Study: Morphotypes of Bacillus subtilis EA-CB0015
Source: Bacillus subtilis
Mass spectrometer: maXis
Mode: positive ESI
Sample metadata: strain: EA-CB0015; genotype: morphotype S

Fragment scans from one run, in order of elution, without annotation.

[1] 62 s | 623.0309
mz <- c(289.9415, 291.9404, 329.9584, 331.9510, 351.9611, 353.9549, 373.9637, 393.9682, 395.9647, 411.9814, 413.9751, 415.9700, 455.9848, 457.9811, 475.9935, 477.9875, 478.9850, 540.0042, 541.0081, 558.0164, 559.0156, 623.0312)
intensity <- c(5, 4, 4, 12, 9, 5, 4, 22, 5, 4, 12, 12, 17, 5, 23, 40, 5, 93, 11, 31, 4, 100)

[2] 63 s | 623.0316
mz <- c(269.9342, 287.9452, 289.9429, 290.9282, 291.9367, 331.9522, 351.9579, 353.9530, 391.9723, 393.9687, 395.9647, 413.9741, 415.9704, 455.9854, 457.9830, 475.9922, 477.9892, 478.9894, 540.0054, 541.0089, 558.0171, 623.0319)
intensity <- c(4, 5, 7, 6, 5, 17, 8, 6, 5, 24, 4, 15, 14, 22, 8, 25, 42, 5, 100, 11, 34, 87)

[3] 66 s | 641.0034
mz <- c(266.1042, 443.1471, 499.9973, 519.9858, 582.0135, 602.0270, 603.0314, 622.0305, 641.0123)
intensity <- c(8, 8, 9, 10, 15, 100, 11, 18, 12)

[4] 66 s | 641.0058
mz <- c(111.0471, 120.9738, 270.9168, 356.9558, 399.0361, 461.9391, 477.9791, 538.0021, 540.0251, 572.0267, 602.0242, 622.0172)
intensity <- c(7, 9, 7, 6, 6, 6, 6, 6, 6, 6, 100, 6)

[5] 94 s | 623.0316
mz <- c(289.9425, 290.9268, 291.9370, 311.9485, 329.9564, 331.9534, 351.9583, 353.9540, 393.9685, 395.9640, 413.9750, 415.9731, 455.9865, 457.9843, 475.9932, 477.9887, 478.9874, 540.0060, 541.0082, 558.0168, 559.0216, 623.0329)
intensity <- c(8, 5, 5, 4, 5, 11, 9, 5, 27, 4, 15, 15, 23, 5, 23, 42, 6, 100, 12, 34, 5, 96)

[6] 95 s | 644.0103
mz <- c(185.9526, 254.8688, 287.7851, 309.9818, 345.8760, 370.9575, 392.9810, 422.0010, 518.0212, 540.0054, 542.0019, 562.0105, 582.0144, 602.0206, 603.0129, 606.2105, 637.9812, 639.9684, 644.0050)
intensity <- c(7, 5, 6, 7, 6, 7, 5, 7, 9, 9, 9, 9, 7, 100, 8, 6, 11, 18, 72)

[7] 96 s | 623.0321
mz <- c(269.9351, 289.9427, 291.9377, 311.9455, 331.9519, 351.9588, 353.9543, 373.9614, 393.9689, 395.9656, 413.9756, 415.9708, 455.9848, 457.9819, 475.9919, 477.9882, 478.9850, 540.0052, 541.0087, 558.0160, 559.0185, 623.0316)
intensity <- c(5, 8, 5, 4, 12, 10, 5, 4, 22, 4, 14, 14, 20, 6, 23, 39, 5, 100, 12, 35, 5, 81)

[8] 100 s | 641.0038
mz <- c(329.9113, 375.9800, 391.9777, 422.8628, 435.9799, 477.9806, 518.0060, 540.0211, 561.9953, 582.0173, 602.0299, 603.0223, 624.7975)
intensity <- c(7, 7, 8, 7, 7, 19, 9, 6, 8, 12, 100, 19, 7)

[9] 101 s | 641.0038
mz <- c(268.9695, 346.9805, 357.2446, 390.9048, 396.1480, 519.0061, 540.0381, 602.0221, 603.0377, 618.9741, 641.0106)
intensity <- c(4, 5, 5, 4, 4, 5, 6, 100, 7, 4, 13)

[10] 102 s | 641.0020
mz <- c(246.0045, 253.8884, 371.9578, 402.8962, 455.9815, 486.8033, 497.9933, 517.9985, 540.0072, 562.0074, 582.0117, 583.0037, 601.9534, 602.0211, 603.0240, 619.9665, 622.0395, 635.9703)
intensity <- c(5, 5, 5, 5, 6, 6, 6, 7, 11, 12, 6, 7, 9, 100, 16, 7, 7, 5)

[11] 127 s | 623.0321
mz <- c(269.9370, 289.9420, 290.9272, 291.9365, 331.9531, 333.9472, 351.9586, 353.9553, 373.9626, 393.9688, 413.9746, 415.9694, 455.9861, 457.9833, 475.9922, 477.9893, 478.9854, 540.0054, 541.0082, 558.0160, 559.0210, 623.0320)
intensity <- c(5, 8, 5, 4, 12, 5, 10, 6, 6, 22, 14, 14, 24, 8, 25, 40, 4, 100, 12, 35, 5, 92)

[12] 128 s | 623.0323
mz <- c(287.9466, 289.9422, 290.9256, 291.9381, 331.9520, 333.9480, 351.9592, 352.9464, 353.9543, 391.9760, 393.9688, 395.9633, 413.9753, 415.9699, 455.9859, 457.9806, 475.9919, 477.9884, 540.0047, 541.0084, 558.0152, 623.0322)
intensity <- c(6, 7, 4, 4, 13, 5, 9, 5, 5, 4, 24, 5, 17, 15, 21, 5, 23, 41, 100, 14, 35, 95)

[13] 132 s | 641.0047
mz <- c(153.0526, 213.0112, 240.9047, 327.2286, 331.2136, 455.9991, 517.9973, 538.0133, 539.9943, 541.9884, 582.0146, 583.0140, 602.0199, 603.0317, 622.0270, 637.9681, 641.0114)
intensity <- c(7, 7, 7, 9, 6, 6, 16, 9, 9, 8, 8, 14, 100, 15, 10, 10, 13)

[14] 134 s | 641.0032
mz <- c(250.9583, 286.9445, 290.0925, 293.9841, 322.9476, 371.9747, 394.9711, 413.9879, 416.1721, 452.1736, 503.0777, 518.0181, 539.8444, 602.0234, 603.0302, 605.0562)
intensity <- c(5, 5, 5, 5, 6, 6, 5, 5, 5, 7, 5, 7, 6, 100, 17, 5)

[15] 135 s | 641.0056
mz <- c(125.9815, 291.9444, 332.8453, 408.9501, 411.9422, 435.9701, 473.9846, 477.9950, 501.1409, 519.9950, 538.2611, 540.0009, 582.0103, 599.9460, 602.0190, 603.0223, 618.9540, 622.0149)
intensity <- c(6, 5, 5, 5, 6, 7, 5, 6, 5, 6, 5, 6, 29, 5, 100, 19, 5, 5)

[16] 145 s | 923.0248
mz <- c(301.0701, 302.0742, 303.0669, 923.0200)
intensity <- c(100, 21, 7, 19)

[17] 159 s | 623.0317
mz <- c(287.9474, 289.9410, 290.9286, 291.9375, 331.9518, 351.9573, 353.9553, 373.9632, 393.9697, 413.9761, 415.9718, 455.9866, 457.9807, 475.9926, 477.9891, 478.9821, 540.0057, 541.0093, 558.0176, 623.0330)
intensity <- c(4, 7, 4, 4, 10, 8, 4, 4, 23, 13, 15, 20, 6, 23, 41, 5, 100, 11, 30, 93)

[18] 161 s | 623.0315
mz <- c(269.9357, 289.9419, 290.9292, 331.9518, 333.9490, 351.9593, 353.9567, 393.9689, 395.9648, 413.9761, 415.9708, 455.9867, 457.9835, 475.9918, 477.9887, 478.9849, 540.0062, 541.0090, 558.0169, 559.0206, 623.0314)
intensity <- c(4, 7, 4, 14, 4, 9, 4, 25, 4, 15, 17, 21, 6, 24, 41, 5, 100, 12, 37, 4, 95)

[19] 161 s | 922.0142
mz <- c(193.0472, 301.0698, 301.1852, 302.0773, 303.9346, 315.2113, 473.1894, 495.4666, 528.0187, 595.4763, 622.0254, 677.9753, 739.0679, 790.0043, 801.2084, 922.0112)
intensity <- c(3, 14, 2, 3, 3, 2, 2, 2, 2, 2, 2, 3, 2, 3, 2, 100)

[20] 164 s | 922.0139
mz <- c(124.9860, 133.0634, 180.1144, 257.0164, 280.0069, 290.0599, 301.0690, 301.1591, 303.0623, 350.8765, 383.1668, 509.2219, 586.2527, 592.2209, 623.0437, 677.9907, 679.9658, 688.3740, 692.3890, 790.0095, 920.4443, 922.0109)
intensity <- c(2, 3, 2, 2, 2, 2, 8, 2, 3, 2, 2, 2, 2, 2, 2, 4, 2, 2, 2, 2, 2, 100)

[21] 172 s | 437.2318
mz <- c(95.0662, 110.0730, 123.0951, 127.0666, 130.1128, 131.0737, 156.0915, 167.0846, 183.1191, 185.1023, 186.9671, 191.0648, 203.0309, 210.0992, 213.0637, 229.0376, 232.1326, 239.0880, 248.1848, 290.1357, 346.1371, 437.2314)
intensity <- c(7, 5, 6, 7, 6, 7, 6, 6, 11, 6, 5, 6, 6, 7, 6, 7, 6, 8, 6, 5, 6, 100)

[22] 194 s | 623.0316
mz <- c(125.9939, 269.9364, 287.9478, 289.9424, 290.9274, 329.9551, 331.9518, 351.9586, 353.9536, 373.9631, 393.9689, 395.9651, 413.9758, 415.9705, 455.9864, 457.9827, 475.9911, 477.9882, 540.0049, 541.0062, 558.0171, 623.0313)
intensity <- c(4, 5, 5, 8, 5, 5, 14, 10, 5, 5, 25, 4, 15, 14, 22, 6, 22, 43, 100, 11, 34, 82)

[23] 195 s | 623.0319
mz <- c(269.9346, 287.9461, 289.9427, 290.9276, 291.9368, 331.9528, 351.9559, 353.9555, 373.9627, 393.9682, 395.9654, 413.9755, 415.9705, 455.9872, 457.9814, 475.9935, 477.9877, 478.9889, 540.0043, 541.0067, 558.0148, 623.0311)
intensity <- c(5, 5, 9, 5, 5, 12, 9, 5, 4, 26, 5, 19, 14, 20, 7, 25, 43, 5, 100, 12, 36, 92)

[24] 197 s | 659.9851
mz <- c(155.0832, 183.1145, 195.0963, 233.0133, 267.1005, 333.9337, 339.2404, 381.2072, 414.0735, 503.0839, 512.9866, 540.0156, 545.0883, 575.2751, 602.0225, 603.0172, 606.6640, 615.9809, 648.3298, 654.0034, 657.3686, 658.3829)
intensity <- c(5, 6, 6, 7, 6, 6, 6, 6, 8, 6, 5, 6, 7, 5, 29, 6, 7, 5, 6, 6, 100, 43)

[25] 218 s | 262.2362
mz <- c(102.0953, 111.0959, 145.0510, 156.1535, 156.1743, 156.9980, 200.1991, 201.2062, 244.2267, 262.2360)
intensity <- c(18, 5, 5, 4, 5, 4, 100, 17, 5, 26)

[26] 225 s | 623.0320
mz <- c(125.9948, 269.9384, 287.9468, 289.9412, 291.9373, 329.9546, 331.9513, 351.9583, 353.9541, 373.9622, 393.9678, 413.9749, 415.9719, 455.9879, 457.9826, 475.9917, 477.9873, 478.9891, 540.0058, 541.0095, 558.0171, 623.0310)
intensity <- c(4, 5, 5, 7, 4, 4, 14, 9, 6, 4, 24, 16, 14, 20, 8, 26, 40, 5, 100, 11, 30, 85)

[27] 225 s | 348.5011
mz <- c(130.0868, 132.1031, 146.1226, 168.9596, 176.1275, 182.1853, 190.1439, 191.1342, 208.9695, 230.0349, 233.1138, 235.1512, 239.1542, 244.0695, 244.2271, 245.2323, 258.9540, 270.1719, 282.9394, 288.2539, 290.1122, 307.9574)
intensity <- c(6, 13, 8, 6, 6, 8, 12, 7, 6, 5, 7, 7, 6, 7, 100, 13, 5, 6, 6, 71, 6, 6)

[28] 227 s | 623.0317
mz <- c(269.9382, 287.9453, 289.9445, 291.9383, 331.9512, 333.9472, 351.9590, 353.9514, 373.9609, 393.9685, 395.9640, 413.9739, 415.9680, 455.9843, 457.9818, 475.9903, 477.9878, 540.0039, 541.0076, 558.0146, 559.0177, 623.0300)
intensity <- c(5, 6, 6, 5, 14, 6, 10, 5, 4, 23, 5, 15, 14, 18, 8, 24, 41, 100, 12, 36, 5, 91)

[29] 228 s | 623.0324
mz <- c(269.9361, 287.9468, 289.9415, 290.9293, 291.9363, 331.9521, 333.9475, 351.9570, 353.9555, 393.9690, 413.9746, 415.9702, 455.9855, 457.9810, 475.9916, 477.9872, 478.9849, 540.0049, 541.0074, 558.0153, 559.0187, 623.0308)
intensity <- c(4, 6, 8, 5, 5, 13, 6, 10, 5, 23, 17, 16, 22, 7, 25, 39, 6, 100, 10, 36, 5, 92)

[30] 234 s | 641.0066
mz <- c(125.9914, 211.1100, 246.0991, 273.1485, 348.0776, 355.9745, 373.9572, 407.1328, 455.9876, 540.0208, 562.9744, 566.7415, 582.0222, 602.0170, 603.0452, 604.0328, 617.9888, 622.0524)
intensity <- c(6, 5, 6, 6, 7, 6, 5, 5, 10, 6, 5, 8, 11, 100, 10, 9, 5, 6)

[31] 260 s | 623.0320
mz <- c(269.9365, 287.9459, 289.9417, 290.9272, 331.9520, 351.9574, 353.9537, 373.9613, 393.9689, 395.9649, 413.9739, 415.9698, 455.9850, 457.9818, 475.9924, 477.9877, 478.9852, 540.0057, 541.0092, 558.0169, 559.0178, 623.0319)
intensity <- c(6, 4, 6, 5, 12, 8, 6, 4, 25, 4, 15, 15, 20, 9, 22, 42, 5, 100, 11, 32, 5, 98)

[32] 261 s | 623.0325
mz <- c(125.9940, 269.9347, 287.9453, 289.9441, 290.9247, 291.9372, 329.9575, 331.9535, 351.9580, 353.9525, 393.9692, 395.9624, 413.9748, 415.9699, 455.9848, 457.9836, 475.9902, 477.9885, 540.0053, 541.0063, 558.0161, 623.0308)
intensity <- c(5, 5, 4, 7, 4, 5, 4, 11, 9, 4, 23, 4, 15, 14, 21, 6, 22, 43, 95, 12, 33, 100)

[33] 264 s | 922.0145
mz <- c(172.1208, 341.8590, 353.2332, 432.6730, 479.3143, 550.2992, 622.0275, 789.9738, 797.8048, 821.5745, 922.0163)
intensity <- c(3, 3, 2, 2, 3, 2, 3, 3, 3, 3, 100)

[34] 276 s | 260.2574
mz <- c(97.0809, 102.1013, 106.0791, 110.0715, 112.1132, 115.9602, 169.0012, 194.0326, 198.1486, 206.8788, 242.2442, 245.1334, 260.2552)
intensity <- c(8, 8, 8, 6, 7, 5, 7, 5, 6, 6, 26, 8, 100)

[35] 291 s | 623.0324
mz <- c(125.9937, 269.9377, 287.9466, 289.9405, 290.9271, 291.9409, 329.9545, 331.9524, 351.9573, 391.9703, 393.9673, 395.9678, 413.9747, 415.9718, 455.9861, 457.9822, 475.9913, 477.9871, 540.0057, 541.0120, 558.0164, 623.0325)
intensity <- c(4, 5, 6, 6, 5, 5, 6, 11, 7, 4, 23, 4, 13, 17, 17, 7, 23, 38, 100, 12, 34, 91)

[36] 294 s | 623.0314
mz <- c(287.9466, 289.9425, 290.9299, 291.9410, 331.9529, 333.9493, 351.9605, 353.9539, 393.9689, 413.9733, 415.9714, 455.9851, 457.9815, 475.9938, 477.9879, 540.0042, 541.0063, 558.0164, 623.0318)
intensity <- c(4, 7, 4, 4, 12, 6, 8, 4, 27, 15, 15, 20, 6, 23, 42, 100, 15, 34, 95)

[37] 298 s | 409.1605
mz <- c(114.0929, 132.0994, 146.1181, 176.1331, 197.0840, 212.2373, 213.2409, 238.2494, 300.2887, 301.2891, 302.2905, 344.3143, 345.3180, 346.3257, 406.3033, 406.3525, 407.3542, 409.1590)
intensity <- c(4, 6, 11, 4, 4, 8, 6, 4, 100, 47, 7, 44, 14, 8, 7, 64, 24, 58)

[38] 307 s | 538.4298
mz <- c(140.0409, 205.0889, 234.0638, 234.1636, 238.2597, 292.8581, 296.9695, 328.9539, 344.3107, 351.1761, 363.2243, 368.2207, 388.2752, 388.3406, 389.3430, 390.3393, 418.2581, 419.2457, 423.9919, 521.1428, 536.3524, 538.4288)
intensity <- c(7, 6, 5, 6, 8, 5, 5, 5, 6, 8, 5, 6, 6, 100, 31, 6, 8, 5, 5, 6, 5, 62)

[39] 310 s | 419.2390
mz <- c(98.9760, 159.0345, 169.1058, 177.0442, 179.0555, 212.2341, 218.1240, 226.2118, 244.2506, 249.0602, 292.1771, 293.1880, 302.1802, 316.1440, 356.2373, 357.2242, 358.1467, 359.1668, 374.2183, 376.2601, 394.2608, 419.2385)
intensity <- c(2, 2, 2, 4, 4, 3, 3, 2, 2, 2, 4, 5, 7, 2, 2, 3, 2, 3, 2, 36, 8, 100)

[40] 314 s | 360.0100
mz <- c(106.0500, 111.0970, 129.1073, 130.0904, 132.1024, 147.1105, 151.1103, 168.9319, 184.1659, 194.1419, 210.2160, 235.0560, 256.2646, 279.2281, 281.0230, 300.2872, 302.9792, 311.1790, 357.3140)
intensity <- c(9, 6, 15, 12, 13, 14, 6, 6, 7, 6, 7, 6, 70, 9, 5, 100, 6, 5, 9)

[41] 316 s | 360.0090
mz <- c(96.0860, 101.0768, 132.1071, 145.0316, 146.1185, 162.0521, 190.0991, 238.2461, 238.8451, 245.1164, 248.1314, 256.2628, 257.2667, 272.8815, 300.2107, 300.2855, 301.2921, 322.0451)
intensity <- c(6, 9, 12, 8, 11, 7, 8, 7, 6, 10, 7, 84, 7, 6, 7, 100, 17, 6)

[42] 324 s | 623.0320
mz <- c(269.9383, 289.9410, 290.9265, 291.9365, 311.9443, 331.9540, 351.9580, 353.9549, 373.9622, 393.9705, 395.9638, 413.9756, 415.9713, 455.9874, 457.9791, 475.9920, 477.9881, 478.9873, 540.0052, 541.0075, 558.0156, 623.0317)
intensity <- c(5, 8, 5, 5, 6, 13, 10, 7, 5, 23, 5, 17, 15, 19, 8, 25, 44, 5, 100, 13, 33, 84)

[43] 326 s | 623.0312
mz <- c(287.9464, 289.9407, 291.9366, 311.9453, 329.9540, 331.9528, 351.9569, 353.9544, 373.9637, 393.9676, 395.9674, 413.9756, 415.9715, 455.9855, 457.9838, 475.9924, 477.9879, 478.9892, 540.0052, 541.0103, 558.0164, 623.0325)
intensity <- c(6, 9, 6, 5, 5, 16, 9, 5, 5, 25, 6, 17, 15, 24, 6, 25, 43, 6, 100, 14, 36, 87)

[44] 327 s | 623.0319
mz <- c(287.9463, 289.9444, 290.9264, 324.2857, 329.9576, 331.9503, 351.9579, 353.9556, 393.9692, 395.9658, 413.9739, 415.9716, 455.9871, 457.9801, 475.9900, 477.9893, 478.9902, 540.0054, 541.0067, 558.0158, 623.0320)
intensity <- c(4, 8, 5, 29, 5, 11, 11, 6, 20, 4, 16, 14, 19, 8, 25, 42, 5, 100, 12, 33, 91)

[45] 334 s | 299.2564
mz <- c(106.0883, 107.0525, 109.1042, 111.1190, 112.0811, 135.0523, 173.1006, 190.9597, 193.1169, 232.9847, 239.0061, 240.1753, 240.2713, 243.2278, 246.9174, 246.9893, 258.2791, 261.2224, 284.2920, 299.2596)
intensity <- c(57, 10, 21, 15, 12, 12, 13, 27, 10, 12, 11, 10, 62, 14, 11, 14, 16, 13, 100, 16)

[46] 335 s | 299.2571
mz <- c(100.0777, 102.0910, 106.0938, 114.0950, 134.0132, 141.0265, 163.1170, 177.0777, 190.9660, 213.0237, 229.0820, 230.2462, 231.2446, 233.0174, 240.2694, 256.2618, 258.2847, 275.1211, 282.2760, 283.2800, 284.2934, 299.2537)
intensity <- c(18, 17, 35, 15, 11, 11, 14, 11, 12, 14, 11, 26, 16, 14, 45, 30, 11, 11, 100, 30, 26, 19)

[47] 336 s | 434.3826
mz <- c(115.0984, 119.0870, 135.0828, 146.1168, 158.9952, 176.1298, 191.0298, 219.0376, 220.1495, 227.1410, 240.2607, 284.2918, 285.3004, 328.3174, 329.3220, 352.9581, 369.0168, 372.3432, 410.9301, 416.3762, 423.1788, 434.3790)
intensity <- c(5, 8, 5, 6, 11, 6, 6, 5, 5, 5, 5, 100, 30, 26, 10, 5, 5, 14, 6, 12, 9, 71)

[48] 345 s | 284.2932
mz <- c(95.0923, 107.0889, 115.9833, 119.0866, 121.1060, 147.1169, 149.1000, 150.0919, 181.0759, 240.2548, 261.0044, 284.2906)
intensity <- c(3, 5, 5, 2, 4, 3, 3, 3, 2, 2, 3, 100)

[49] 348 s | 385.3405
mz <- c(129.1072, 130.0883, 131.0917, 147.1132, 148.9049, 173.9953, 188.9247, 249.1335, 349.3283, 385.3405)
intensity <- c(24, 100, 7, 39, 4, 4, 4, 5, 7, 16)

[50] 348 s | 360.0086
mz <- c(102.0898, 106.0531, 110.0761, 110.1094, 193.9926, 204.1415, 226.1681, 255.2316, 256.2355, 256.2623, 298.3075, 299.3083, 300.2867, 300.3218, 310.8913, 316.3214, 341.2708, 342.3468, 357.1562)
intensity <- c(5, 7, 5, 4, 5, 4, 5, 7, 4, 7, 100, 24, 13, 7, 4, 6, 5, 7, 5)

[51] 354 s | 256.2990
mz <- c(114.0674, 173.0781, 186.9918, 191.1476, 194.8732, 216.1085, 256.2999)
intensity <- c(6, 5, 5, 5, 5, 5, 100)

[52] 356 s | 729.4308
mz <- c(102.0575, 115.0893, 116.0933, 187.1434, 195.0033, 198.1241, 209.0885, 226.1187, 227.1180, 231.0949, 282.2768, 327.1639, 330.1614, 376.1489, 384.3117, 412.3025, 413.3061, 432.2404, 526.3824, 537.4806, 575.3202, 729.4243)
intensity <- c(29, 20, 9, 14, 31, 14, 8, 100, 10, 20, 21, 14, 8, 8, 18, 22, 16, 7, 9, 13, 11, 9)

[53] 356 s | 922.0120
mz <- c(297.2048, 321.0400, 523.2424, 523.2805, 524.7419, 529.2441, 579.1112, 647.3618, 734.4319, 901.4621, 922.0141)
intensity <- c(9, 3, 3, 4, 3, 3, 3, 3, 4, 3, 100)

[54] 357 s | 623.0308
mz <- c(269.9360, 289.9424, 290.9278, 331.9498, 333.9492, 351.9569, 352.9437, 353.9534, 373.9625, 393.9696, 413.9748, 415.9710, 416.9539, 455.9864, 457.9778, 475.9923, 477.9877, 478.9887, 540.0050, 541.0070, 558.0141, 623.0297)
intensity <- c(5, 10, 4, 11, 6, 8, 4, 6, 5, 27, 15, 16, 5, 20, 7, 23, 39, 6, 100, 11, 38, 91)

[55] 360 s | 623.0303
mz <- c(269.9365, 287.9440, 289.9417, 290.9247, 329.9578, 331.9525, 351.9588, 353.9561, 373.9634, 393.9696, 395.9662, 413.9753, 415.9712, 455.9859, 457.9835, 475.9908, 477.9889, 478.9913, 540.0049, 541.0073, 558.0161, 623.0314)
intensity <- c(6, 7, 6, 6, 4, 11, 12, 5, 5, 20, 5, 17, 17, 21, 8, 24, 42, 6, 100, 12, 31, 79)

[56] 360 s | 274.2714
mz <- c(147.1087, 190.9436, 202.1111, 214.1069, 218.1355, 220.9475, 240.0689, 256.2668, 257.1579, 257.2655, 274.2736)
intensity <- c(6, 7, 7, 6, 6, 5, 5, 28, 6, 12, 100)

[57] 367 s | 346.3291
mz <- c(118.0894, 120.0992, 122.0567, 136.9335, 173.0095, 211.2082, 226.2549, 240.2319, 243.2209, 266.2834, 284.2901, 287.0879, 296.3000, 298.3061, 299.3113, 328.3196, 346.3281)
intensity <- c(5, 4, 4, 5, 4, 5, 4, 12, 4, 4, 20, 4, 5, 100, 27, 6, 76)

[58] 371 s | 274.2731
mz <- c(100.0841, 102.0995, 106.0838, 111.0831, 111.1191, 116.0072, 131.0900, 150.0715, 153.0805, 159.1205, 177.0813, 179.1016, 180.1695, 199.1488, 221.1214, 230.2462, 235.1776, 256.2592, 257.2711, 274.2704)
intensity <- c(6, 6, 11, 6, 7, 5, 7, 8, 5, 6, 6, 8, 5, 7, 6, 17, 13, 33, 5, 100)

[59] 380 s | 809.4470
mz <- c(106.0784, 133.0893, 192.1105, 193.0790, 199.0975, 200.1113, 225.1319, 226.1283, 228.9881, 276.1203, 332.1462, 363.1363, 451.0448, 453.1654, 477.1898, 505.2586, 508.9877, 538.9802, 553.2450, 554.2665, 607.1290, 809.4492)
intensity <- c(1, 2, 1, 1, 1, 1, 3, 2, 1, 1, 1, 1, 1, 1, 2, 2, 1, 1, 1, 1, 1, 100)

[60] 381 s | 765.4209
mz <- c(105.0731, 123.0203, 123.0840, 131.0867, 146.0818, 153.0963, 155.0685, 225.0557, 225.1357, 232.0945, 249.0114, 269.1543, 270.1634, 285.0830, 337.0234, 338.1577, 353.1440, 425.1918, 585.4054, 622.0354, 762.4948, 765.4200)
intensity <- c(2, 1, 1, 1, 1, 1, 2, 1, 1, 1, 1, 1, 1, 1, 1, 1, 1, 1, 1, 1, 1, 100)
